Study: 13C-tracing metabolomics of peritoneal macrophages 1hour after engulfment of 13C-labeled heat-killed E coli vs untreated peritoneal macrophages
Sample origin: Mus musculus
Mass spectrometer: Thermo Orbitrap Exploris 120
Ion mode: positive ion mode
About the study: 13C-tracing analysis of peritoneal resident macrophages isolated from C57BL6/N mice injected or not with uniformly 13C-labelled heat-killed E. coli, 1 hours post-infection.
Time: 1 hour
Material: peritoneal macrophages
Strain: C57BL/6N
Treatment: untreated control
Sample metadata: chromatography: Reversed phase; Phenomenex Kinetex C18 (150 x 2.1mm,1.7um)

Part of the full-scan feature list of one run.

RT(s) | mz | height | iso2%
232 | 277.905 | 1.8e5 | -
232 | 121.966 | 2.4e5 | -
232 | 165.983 | 2.1e5 | -
232 | 331.914 | 1.5e5 | -
232 | 407.250 | 1.5e5 | -
232 | 141.963 | 2.0e5 | -
233 | 82.537 | 9.4e5 | -
233 | 89.003 | 2.0e5 | -
233 | 181.996 | 1.8e5 | -
233 | 194.458 | 1.7e5 | -
233 | 289.893 | 1.6e5 | -
233 | 92.504 | 1.1e5 | -
233 | 94.547 | 1.8e5 | -
233 | 121.023 | 1.7e5 | -
233 | 426.218 | 1.6e5 | -
233 | 284.295 | 9.7e4 | -
233 | 81.521 | 1.4e6 | -
233 | 99.015 | 3.3e5 | -
233 | 119.536 | 1.9e5 | -
233 | 166.991 | 1.1e5 | -
234 | 73.532 | 3.9e5 | -
234 | 143.959 | 2.5e5 | -
234 | 180.460 | 2.1e5 | -
234 | 132.978 | 1.7e5 | -
234 | 167.986 | 1.6e5 | -
234 | 306.900 | 1.6e5 | -
234 | 199.029 | 3.7e5 | -
234 | 385.347 | 2.0e5 | -
234 | 150.996 | 1.8e5 | -
234 | 111.541 | 1.7e5 | -
234 | 97.969 | 3.7e5 | -
234 | 329.160 | 2.4e5 | -
234 | 113.518 | 2.2e5 | -
234 | 82.022 | 1.7e5 | -
234 | 158.003 | 1.7e6 | -
234 | 213.983 | 2.4e5 | -
234 | 86.006 | 1.8e5 | -
234 | 291.885 | 1.4e5 | -
234 | 168.999 | 1.2e5 | -
234 | 69.494 | 1.1e5 | -
235 | 141.955 | 2.4e5 | -
235 | 104.031 | 2.0e5 | -
235 | 481.725 | 1.8e5 | -
235 | 249.593 | 1.1e5 | -
235 | 193.989 | 1.0e5 | -
235 | 306.902 | 1.6e5 | -
235 | 199.000 | 1.4e5 | -
235 | 101.012 | 1.3e5 | -
235 | 402.821 | 1.3e5 | -
235 | 289.927 | 1.1e5 | -
235 | 354.932 | 1.0e5 | -
235 | 115.964 | 8.9e5 | -
235 | 154.994 | 4.1e5 | -
235 | 114.972 | 2.1e5 | -
235 | 163.491 | 1.5e5 | -
235 | 139.018 | 1.4e5 | -
235 | 355.876 | 1.3e5 | -
236 | 119.517 | 1.3e5 | -
236 | 103.956 | 1.0e5 | -
236 | 131.035 | 4.4e5 | -
236 | 69.495 | 1.3e5 | -
236 | 196.994 | 1.2e5 | -
236 | 102.509 | 1.2e5 | -
236 | 165.983 | 1.1e5 | -
236 | 108.015 | 9.5e4 | -
236 | 102.010 | 9.0e4 | -
236 | 183.021 | 8.3e4 | -
236 | 207.018 | 4.4e5 | -
236 | 235.960 | 1.6e5 | -
236 | 156.995 | 1.5e5 | -
236 | 153.998 | 1.2e5 | -
236 | 78.999 | 1.2e5 | -
236 | 175.492 | 1.0e5 | -
236 | 269.138 | 7.7e4 | -
237 | 81.521 | 1.2e6 | -
237 | 191.968 | 2.6e5 | -
237 | 154.486 | 1.1e5 | -
237 | 371.315 | 9.4e4 | -
237 | 130.008 | 2.6e5 | -
237 | 305.894 | 1.0e5 | -
237 | 173.985 | 9.2e4 | -
237 | 133.975 | 1.3e5 | -
237 | 331.914 | 1.1e5 | -
237 | 138.495 | 3.8e5 | -
237 | 72.937 | 2.1e5 | -
237 | 188.458 | 2.1e5 | -
237 | 154.979 | 8.2e4 | -
238 | 101.011 | 1.6e5 | -
238 | 148.471 | 1.3e5 | -
238 | 220.936 | 1.1e5 | -
238 | 112.520 | 5.3e5 | -
238 | 168.484 | 5.1e5 | -
238 | 96.961 | 2.4e5 | -
238 | 363.790 | 2.1e5 | -
238 | 143.959 | 1.8e5 | -
238 | 130.035 | 1.6e5 | -
238 | 238.420 | 1.3e5 | -
238 | 426.218 | 1.3e5 | -
238 | 123.049 | 1.1e5 | -
238 | 169.006 | 7.2e4 | -
